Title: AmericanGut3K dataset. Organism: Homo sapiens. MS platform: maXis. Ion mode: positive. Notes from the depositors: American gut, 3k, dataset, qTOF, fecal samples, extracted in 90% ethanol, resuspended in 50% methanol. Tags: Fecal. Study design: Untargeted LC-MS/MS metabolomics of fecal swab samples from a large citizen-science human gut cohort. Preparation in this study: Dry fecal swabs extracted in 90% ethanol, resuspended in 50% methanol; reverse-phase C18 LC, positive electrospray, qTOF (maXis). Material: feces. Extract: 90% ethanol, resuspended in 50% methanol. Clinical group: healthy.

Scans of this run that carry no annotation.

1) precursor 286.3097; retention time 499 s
m/z:
85.102, 113.040, 127.981, 153.134, 189.101, 191.033, 284.298, 284.329, 286.313
Abundance:
12, 8, 12, 11, 6, 5, 38, 10, 100

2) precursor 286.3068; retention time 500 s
m/z:
85.098, 113.060, 157.104, 161.057, 191.041, 209.099, 284.297, 286.308
Abundance:
6, 7, 6, 5, 7, 9, 20, 100

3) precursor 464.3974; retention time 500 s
m/z:
97.102, 99.113, 107.084, 117.088, 125.134, 133.082, 133.895, 145.107, 151.147, 164.113, 173.116, 188.115, 193.169, 195.128, 221.143, 223.072, 225.045, 251.193, 257.253, 274.189, 284.273, 313.311, 331.186, 339.263, 420.376, 429.070, 438.338, 447.374
Abundance:
46, 54, 54, 41, 71, 100, 52, 62, 44, 84, 49, 48, 43, 46, 66, 82, 89, 71, 43, 56, 62, 90, 48, 57, 54, 44, 52, 57

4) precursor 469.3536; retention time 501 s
m/z:
81.069, 95.089, 97.104, 123.117, 135.114, 158.084, 177.103, 187.026, 205.026, 219.127, 227.181, 227.199, 255.229, 265.195, 288.057, 289.279, 310.225, 323.293, 339.199, 411.355, 466.305, 466.532, 467.250, 467.297, 467.405, 467.487, 467.537, 469.350
Abundance:
10, 10, 16, 10, 10, 14, 12, 9, 8, 8, 9, 11, 10, 8, 8, 10, 15, 11, 9, 13, 9, 100, 8, 13, 8, 10, 71, 99

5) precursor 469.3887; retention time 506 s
m/z:
89.046, 93.072, 97.106, 111.113, 123.100, 125.100, 126.020, 133.046, 135.080, 149.129, 207.010, 209.223, 242.284, 256.233, 270.314, 275.270, 313.284, 321.128, 348.327, 398.371, 411.342, 441.292, 453.303, 466.387, 466.533, 467.318, 467.534, 467.837
Abundance:
8, 6, 9, 8, 8, 9, 9, 8, 8, 11, 13, 9, 12, 9, 9, 8, 8, 12, 6, 6, 8, 9, 10, 10, 100, 6, 74, 8

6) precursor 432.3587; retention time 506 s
m/z:
98.982, 145.104, 151.075, 152.081, 164.083, 165.083, 189.089, 191.106, 192.109, 198.992, 203.112, 414.357, 415.365, 430.369, 432.362
Abundance:
13, 4, 14, 7, 45, 5, 19, 100, 30, 4, 5, 9, 10, 5, 90

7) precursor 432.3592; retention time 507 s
m/z:
81.068, 98.984, 109.106, 111.114, 133.104, 135.078, 151.077, 152.067, 152.083, 164.083, 189.093, 190.100, 191.106, 192.110, 194.996, 205.121, 207.205, 210.989, 217.122, 261.273, 281.299, 311.298, 325.310, 327.242, 379.347, 414.335, 430.385, 432.363
Abundance:
5, 11, 5, 9, 5, 5, 11, 6, 12, 18, 11, 5, 75, 11, 6, 7, 5, 7, 8, 5, 5, 12, 6, 5, 6, 5, 7, 100

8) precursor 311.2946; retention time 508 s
m/z:
123.070, 175.142, 270.274, 281.117, 309.335
Abundance:
41, 70, 84, 52, 100

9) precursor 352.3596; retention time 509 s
m/z:
100.081, 129.054, 157.103, 159.114, 247.202, 252.181, 280.294, 285.256, 291.198, 310.349, 350.340, 350.376, 352.358
Abundance:
9, 8, 7, 5, 5, 6, 5, 5, 9, 9, 20, 5, 100

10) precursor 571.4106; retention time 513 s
m/z:
81.029, 115.112, 117.090, 173.131, 173.154, 175.135, 185.134, 231.196, 233.183, 243.180, 272.193, 485.342, 557.458, 568.431, 569.406, 571.417
Abundance:
4, 23, 17, 6, 22, 7, 8, 9, 6, 6, 7, 6, 7, 10, 100, 18

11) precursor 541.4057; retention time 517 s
m/z:
87.043, 89.064, 101.094, 142.024, 156.099, 175.146, 184.170, 189.090, 189.113, 195.099, 227.184, 243.262, 252.257, 283.246, 283.283, 299.305, 374.270, 377.181, 391.225, 477.320, 483.218, 493.221, 494.333, 536.858, 538.476, 538.581, 539.411, 541.406
Abundance:
4, 2, 3, 17, 4, 3, 3, 2, 3, 4, 3, 4, 3, 3, 4, 2, 3, 3, 3, 3, 3, 2, 2, 2, 3, 3, 8, 100

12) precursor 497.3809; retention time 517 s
m/z:
87.043, 98.983, 179.186, 303.302, 319.334, 321.313, 494.564, 495.353, 495.569, 497.380
Abundance:
5, 5, 4, 5, 5, 5, 97, 4, 66, 100

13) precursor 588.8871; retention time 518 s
m/z:
87.048, 109.099, 117.090, 135.111, 151.151, 199.126, 199.169, 227.201, 228.201, 243.179, 255.228, 256.776, 284.275, 309.269, 345.348, 348.255, 352.247, 366.271, 475.454, 549.487, 550.497, 585.395, 585.441, 585.913, 586.406, 586.461, 587.370, 588.887
Abundance:
8, 7, 6, 5, 5, 6, 6, 100, 13, 6, 6, 5, 5, 6, 7, 6, 12, 14, 5, 5, 7, 7, 18, 15, 14, 5, 5, 46

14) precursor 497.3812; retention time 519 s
m/z:
494.566, 495.367, 495.571, 497.380
Abundance:
100, 7, 44, 95

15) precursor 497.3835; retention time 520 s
m/z:
97.100, 98.984, 125.131, 175.138, 205.129, 359.188, 494.565, 495.514, 495.569, 497.379
Abundance:
7, 12, 6, 4, 4, 5, 100, 7, 59, 79

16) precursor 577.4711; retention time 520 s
m/z:
81.069, 95.082, 109.096, 117.074, 117.092, 119.084, 124.004, 125.136, 131.087, 173.113, 175.131, 186.125, 193.193, 227.200, 334.246, 339.325, 340.329, 387.329, 403.348, 477.398, 521.418, 539.436, 557.458, 558.459, 559.472, 560.483, 575.474, 577.473
Abundance:
5, 8, 6, 5, 5, 8, 5, 5, 5, 6, 7, 5, 5, 23, 9, 100, 21, 5, 5, 6, 5, 6, 17, 13, 28, 12, 12, 6

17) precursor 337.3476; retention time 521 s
m/z:
81.069, 85.090, 95.084, 97.100, 99.080, 111.118, 114.882, 121.099, 128.108, 157.097, 176.065, 209.188, 266.099, 293.225, 294.909, 319.247, 337.349
Abundance:
22, 8, 18, 8, 13, 8, 5, 7, 8, 7, 7, 6, 11, 7, 5, 7, 100

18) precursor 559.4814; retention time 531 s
m/z:
98.985, 109.097, 122.098, 149.135, 156.892, 177.089, 179.151, 212.148, 215.168, 247.236, 262.252, 281.083, 282.257, 301.303, 303.223, 322.321, 357.280, 363.268, 389.342, 441.375, 483.411, 512.470, 522.462, 543.481, 556.378, 556.434, 557.453, 559.474
Abundance:
15, 8, 11, 21, 7, 7, 8, 7, 9, 7, 7, 9, 7, 10, 8, 9, 13, 8, 9, 7, 10, 8, 8, 16, 9, 12, 30, 100

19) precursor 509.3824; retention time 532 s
m/z:
99.080, 100.084, 101.062, 117.094, 127.114, 127.151, 173.129, 177.113, 204.159, 205.195, 208.152, 227.198, 255.218, 267.174, 282.271, 284.195, 309.166, 380.244, 443.399, 459.455, 468.405, 489.448, 490.479, 491.501, 506.354, 506.465, 506.556, 509.379
Abundance:
5, 6, 6, 5, 5, 5, 6, 6, 6, 6, 4, 12, 5, 4, 7, 5, 6, 8, 5, 4, 4, 5, 4, 6, 4, 5, 4, 100

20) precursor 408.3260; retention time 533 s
m/z:
111.112, 141.056, 153.097, 165.090, 172.077, 175.144, 184.117, 186.132, 188.111, 200.100, 200.143, 206.107, 225.145, 226.164, 227.123, 249.150, 271.204, 275.239, 279.270, 280.208, 308.230, 326.280, 328.298, 346.713, 350.285, 351.278, 359.369, 408.325
Abundance:
7, 4, 5, 7, 6, 6, 5, 8, 5, 8, 6, 6, 5, 6, 6, 5, 5, 5, 5, 9, 4, 6, 5, 8, 9, 4, 10, 100

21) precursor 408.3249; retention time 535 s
m/z:
95.074, 95.085, 98.982, 135.079, 158.096, 163.133, 188.105, 188.147, 195.107, 198.142, 203.143, 219.210, 252.175, 268.179, 270.187, 289.210, 293.262, 296.202, 301.140, 308.203, 310.190, 320.664, 327.284, 350.268, 351.296, 393.001, 406.185, 408.326
Abundance:
8, 9, 5, 6, 6, 6, 5, 6, 11, 6, 9, 6, 5, 5, 9, 5, 8, 8, 6, 5, 9, 6, 10, 6, 10, 6, 6, 100

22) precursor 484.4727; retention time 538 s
m/z:
107.087, 123.114, 141.159, 166.070, 166.109, 177.120, 179.136, 200.144, 200.202, 203.107, 242.208, 266.139, 266.287, 284.300, 285.333, 303.295, 313.271, 378.359, 449.420, 466.463, 467.465, 468.457, 470.408, 481.530, 481.561, 482.411, 482.557, 484.476
Abundance:
10, 9, 6, 9, 12, 10, 10, 10, 44, 9, 7, 12, 15, 66, 10, 6, 6, 9, 6, 64, 37, 6, 7, 6, 21, 8, 6, 100

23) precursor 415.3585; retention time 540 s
m/z:
85.102, 111.118, 123.083, 127.118, 131.088, 133.007, 151.076, 159.082, 163.117, 165.090, 176.079, 177.093, 177.133, 178.092, 179.096, 189.080, 189.128, 190.098, 191.108, 192.108, 201.125, 204.903, 205.119, 249.186, 269.227, 397.353, 413.344, 415.360
Abundance:
6, 4, 9, 6, 5, 5, 100, 5, 8, 9, 4, 17, 6, 9, 6, 5, 8, 5, 14, 6, 4, 6, 10, 5, 5, 6, 6, 52

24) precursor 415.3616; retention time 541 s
m/z:
86.066, 94.073, 97.100, 135.079, 145.101, 149.096, 151.074, 152.078, 153.162, 162.067, 164.079, 177.089, 179.069, 191.108, 205.122, 206.126, 219.142, 223.152, 233.152, 246.174, 249.174, 271.150, 271.208, 291.222, 326.826, 383.305, 413.367, 415.357
Abundance:
6, 6, 9, 12, 8, 12, 100, 30, 7, 10, 8, 15, 6, 11, 15, 11, 6, 9, 7, 6, 7, 12, 7, 6, 6, 8, 7, 35

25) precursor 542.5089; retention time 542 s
m/z:
97.099, 109.104, 133.081, 169.031, 199.161, 203.181, 237.259, 250.254, 252.276, 254.241, 257.256, 268.260, 270.281, 298.277, 300.248, 304.234, 347.362, 470.396, 474.325, 497.764, 506.503, 523.469, 524.507, 525.514, 527.483, 539.381, 539.433, 542.512
Abundance:
11, 12, 8, 9, 9, 13, 12, 15, 20, 9, 9, 10, 18, 15, 9, 11, 10, 9, 11, 12, 24, 20, 73, 22, 10, 13, 14, 100

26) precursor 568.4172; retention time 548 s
m/z:
117.090, 175.129, 204.153, 227.204, 233.168, 281.296, 282.280, 283.285, 284.284, 299.305, 300.311, 309.325, 310.265, 310.312, 311.313, 327.339, 328.343, 565.511, 565.568, 566.571
Abundance:
20, 10, 4, 6, 4, 17, 96, 21, 5, 15, 9, 12, 4, 100, 33, 19, 5, 6, 74, 42

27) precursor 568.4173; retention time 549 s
m/z:
115.079, 117.092, 146.109, 175.130, 177.111, 233.146, 233.171, 281.294, 282.280, 283.284, 284.288, 291.213, 299.305, 300.307, 309.273, 309.327, 310.312, 311.314, 327.338, 349.246, 548.504, 565.508, 565.566, 566.377, 566.434, 566.571
Abundance:
5, 24, 7, 5, 5, 4, 10, 18, 91, 21, 6, 4, 29, 8, 4, 13, 97, 26, 13, 5, 4, 11, 100, 4, 4, 40

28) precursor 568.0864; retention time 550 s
m/z:
117.092, 147.117, 175.131, 227.200, 234.177, 262.253, 281.295, 282.278, 283.281, 299.306, 300.305, 309.324, 310.310, 311.313, 327.337, 328.348, 550.509, 554.520, 565.350, 565.498, 565.567, 566.462, 566.573
Abundance:
5, 4, 7, 4, 4, 4, 13, 78, 27, 20, 7, 17, 100, 28, 14, 7, 9, 5, 5, 8, 70, 5, 38

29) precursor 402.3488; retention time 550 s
m/z:
111.117, 136.050, 137.060, 138.066, 149.098, 150.067, 150.095, 158.075, 163.076, 177.091, 178.092, 206.133, 400.245, 402.349
Abundance:
2, 11, 25, 8, 1, 6, 1, 1, 5, 24, 5, 2, 1, 100

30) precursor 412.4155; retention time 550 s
m/z:
81.070, 83.088, 85.101, 105.070, 111.117, 133.101, 147.116, 149.133, 151.070, 161.134, 189.092, 189.166, 203.129, 203.182, 227.177, 241.196, 254.192, 271.246, 288.229, 292.157, 299.262, 395.383, 410.230, 410.260, 410.347, 410.380, 410.466, 412.419
Abundance:
9, 5, 7, 7, 8, 7, 5, 9, 6, 5, 7, 6, 5, 8, 5, 5, 7, 6, 8, 8, 6, 8, 4, 5, 8, 15, 4, 100

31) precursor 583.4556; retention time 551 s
m/z:
117.091, 215.145, 581.438, 583.454
Abundance:
5, 4, 100, 42

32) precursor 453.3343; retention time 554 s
m/z:
98.985, 111.079, 119.087, 187.003, 187.037, 188.039, 189.165, 267.170, 297.258, 340.845, 451.215, 453.332
Abundance:
8, 3, 2, 2, 52, 4, 2, 3, 3, 3, 4, 100

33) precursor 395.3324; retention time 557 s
m/z:
82.077, 83.087, 97.063, 123.120, 125.131, 131.082, 135.116, 145.099, 155.086, 173.137, 174.138, 184.129, 201.131, 211.138, 225.164, 228.201, 236.190, 237.154, 259.248, 279.270, 311.159, 392.328, 393.199, 393.311, 395.332
Abundance:
7, 6, 5, 5, 5, 5, 6, 12, 6, 6, 5, 4, 5, 4, 3, 5, 3, 3, 4, 4, 4, 3, 8, 4, 100

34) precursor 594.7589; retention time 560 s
m/z:
87.046, 117.090, 119.108, 149.135, 159.137, 169.153, 175.134, 185.123, 186.126, 217.155, 233.174, 264.263, 266.197, 291.219, 310.262, 310.307, 328.346, 329.742, 352.254, 353.244, 367.284, 371.248, 545.376, 575.436, 575.529, 591.399, 591.503, 592.472
Abundance:
15, 100, 13, 13, 10, 12, 28, 10, 30, 11, 37, 10, 12, 11, 10, 36, 13, 11, 21, 16, 12, 10, 12, 13, 12, 13, 12, 10

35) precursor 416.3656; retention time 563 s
m/z:
150.066, 151.074, 152.077, 177.092, 191.107, 205.124, 261.177, 414.372, 416.365
Abundance:
12, 100, 19, 8, 32, 11, 6, 15, 88

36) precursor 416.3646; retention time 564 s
m/z:
123.079, 150.068, 151.076, 152.081, 165.090, 177.090, 191.107, 205.122, 416.366
Abundance:
3, 12, 66, 9, 4, 7, 17, 4, 100

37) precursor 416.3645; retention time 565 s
m/z:
123.081, 150.066, 151.075, 152.080, 177.088, 191.109, 205.120, 416.365
Abundance:
3, 8, 63, 7, 5, 12, 4, 100

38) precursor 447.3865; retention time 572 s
m/z:
98.981, 136.082, 137.058, 145.101, 161.130, 163.073, 165.090, 166.093, 177.091, 219.138, 239.146, 289.300, 291.232, 301.190, 341.190, 363.290, 367.342, 399.240, 399.327, 401.377, 403.383, 429.375, 439.723, 444.325, 445.239, 445.322, 445.377, 447.382
Abundance:
7, 7, 18, 6, 9, 19, 34, 14, 7, 8, 9, 10, 8, 9, 17, 8, 7, 8, 8, 16, 13, 9, 16, 11, 100, 10, 8, 45

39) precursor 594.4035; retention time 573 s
m/z:
154.126, 160.096, 179.000, 189.164, 228.202, 255.229, 263.255, 283.226, 283.248, 284.273, 299.057, 299.256, 308.261, 310.311, 312.330, 357.283, 364.329, 371.929, 445.126, 535.305, 555.396, 573.479, 579.539, 591.928, 592.429, 592.536, 592.592, 594.402
Abundance:
8, 8, 8, 9, 10, 27, 9, 10, 8, 7, 11, 8, 10, 12, 7, 8, 10, 12, 9, 13, 12, 8, 9, 18, 36, 84, 9, 100

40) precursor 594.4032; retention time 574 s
m/z:
87.043, 87.075, 133.088, 145.075, 159.111, 169.099, 173.118, 227.200, 228.209, 274.109, 281.247, 285.080, 299.261, 310.314, 323.215, 348.261, 356.062, 359.291, 463.256, 474.332, 503.420, 555.425, 558.448, 583.396, 591.376, 592.438, 592.524, 594.408
Abundance:
9, 10, 13, 7, 10, 13, 10, 12, 10, 8, 11, 10, 17, 26, 9, 8, 10, 8, 8, 9, 9, 12, 10, 9, 8, 16, 100, 39

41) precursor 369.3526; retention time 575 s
m/z:
95.089, 121.104, 123.082, 124.116, 133.102, 147.114, 149.081, 161.127, 163.146, 172.100, 173.129, 175.144, 179.181, 193.248, 221.225, 229.192, 231.133, 233.223, 235.239, 253.186, 257.223, 259.187, 285.010, 287.281, 313.177
Abundance:
76, 55, 26, 37, 41, 100, 46, 51, 35, 23, 27, 28, 23, 36, 38, 45, 32, 47, 37, 40, 27, 31, 22, 37, 26

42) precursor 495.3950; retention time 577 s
m/z:
81.078, 82.061, 85.102, 85.907, 87.041, 98.984, 100.986, 103.037, 116.995, 138.129, 194.190, 201.185, 235.247, 242.282, 253.048, 267.175, 268.179, 283.177, 285.189, 308.731, 399.247, 435.366, 437.301, 437.372, 452.413, 454.335, 492.546, 493.231
Abundance:
6, 9, 5, 5, 8, 100, 6, 7, 6, 7, 6, 5, 8, 6, 7, 6, 14, 6, 6, 6, 9, 21, 7, 5, 7, 6, 7, 10

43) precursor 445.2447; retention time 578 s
m/z:
95.093, 111.121, 165.089, 192.984, 211.931, 225.036, 233.169, 274.070, 340.965, 400.320, 402.372, 404.243, 442.282, 442.983, 443.298, 443.331, 445.239
Abundance:
10, 8, 7, 5, 7, 5, 7, 9, 13, 5, 6, 5, 5, 5, 27, 23, 100

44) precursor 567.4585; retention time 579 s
m/z:
111.117, 121.104, 254.286, 266.285, 267.289, 268.264, 282.281, 283.292, 284.294, 286.273, 302.308, 310.277, 534.524, 535.526, 547.532, 552.537, 553.542, 564.523, 565.554, 567.462
Abundance:
4, 6, 7, 40, 8, 12, 7, 4, 60, 7, 6, 5, 22, 5, 6, 100, 19, 5, 11, 32

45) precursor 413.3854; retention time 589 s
m/z:
87.037, 97.066, 105.072, 109.062, 121.100, 139.151, 163.986, 169.088, 172.099, 175.151, 178.075, 201.163, 203.179, 225.072, 228.950, 231.170, 343.190, 396.277, 396.367, 411.206, 411.303, 411.365, 411.442
Abundance:
16, 25, 27, 30, 30, 32, 37, 32, 30, 30, 15, 29, 19, 26, 23, 19, 26, 28, 19, 25, 30, 100, 16

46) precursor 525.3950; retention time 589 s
m/z:
87.054, 95.087, 160.078, 161.060, 177.104, 211.038, 212.106, 227.199, 228.215, 242.227, 242.253, 256.261, 257.266, 270.279, 284.296, 334.148, 506.394, 508.468, 508.514, 509.431, 509.515, 519.756, 522.493, 522.599, 523.395, 523.435, 523.533, 523.614
Abundance:
11, 7, 7, 6, 8, 6, 7, 6, 9, 7, 8, 12, 15, 6, 9, 7, 6, 9, 26, 6, 16, 11, 6, 100, 8, 19, 9, 36

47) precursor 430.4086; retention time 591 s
m/z:
95.084, 110.106, 112.076, 119.083, 123.116, 131.086, 135.115, 147.112, 149.131, 166.094, 188.151, 192.107, 194.116, 199.149, 201.168, 203.177, 219.139, 231.212, 245.225, 283.097, 354.346, 363.298, 427.300, 428.318, 428.403, 430.403
Abundance:
14, 6, 7, 6, 6, 5, 6, 6, 5, 5, 4, 4, 4, 4, 10, 4, 4, 5, 5, 4, 4, 4, 4, 7, 6, 100

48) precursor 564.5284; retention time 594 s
m/z:
123.117, 165.843, 199.125, 252.262, 264.269, 265.272, 279.234, 282.241, 282.280, 283.283, 300.279, 305.220, 310.284, 443.313, 485.922, 516.317, 528.513, 529.505, 531.455, 545.491, 546.465, 546.522, 547.527, 548.541, 561.322, 562.289, 562.331, 562.393
Abundance:
18, 9, 10, 6, 100, 45, 8, 7, 25, 25, 7, 10, 8, 8, 9, 7, 19, 7, 7, 7, 9, 44, 49, 17, 70, 12, 44, 12

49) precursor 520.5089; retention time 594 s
m/z:
87.054, 149.130, 225.240, 236.242, 252.267, 254.766, 264.268, 268.269, 270.312, 271.323, 282.275, 283.283, 312.258, 366.254, 370.231, 490.501, 504.525, 517.335, 518.259, 518.333, 518.575, 520.512
Abundance:
9, 11, 12, 11, 24, 9, 100, 8, 8, 15, 12, 9, 14, 13, 10, 7, 17, 23, 9, 16, 9, 60

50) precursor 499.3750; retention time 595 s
m/z:
87.047, 100.111, 124.091, 133.022, 136.090, 138.006, 147.038, 173.131, 218.119, 273.203, 285.185, 317.169, 374.248, 400.247, 411.323, 432.974, 434.408, 457.279, 496.503, 496.566, 497.243, 497.429, 499.373
Abundance:
21, 9, 9, 38, 10, 6, 11, 7, 10, 5, 6, 5, 6, 9, 27, 6, 11, 18, 9, 22, 15, 10, 100

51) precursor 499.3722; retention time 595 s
m/z:
87.043, 97.102, 133.024, 134.025, 151.033, 173.158, 203.107, 221.141, 262.168, 341.185, 399.247, 431.359, 436.354, 458.351, 496.569, 497.161, 497.265, 497.330, 499.371
Abundance:
22, 5, 23, 4, 7, 4, 4, 5, 5, 5, 8, 5, 7, 5, 6, 5, 11, 6, 100
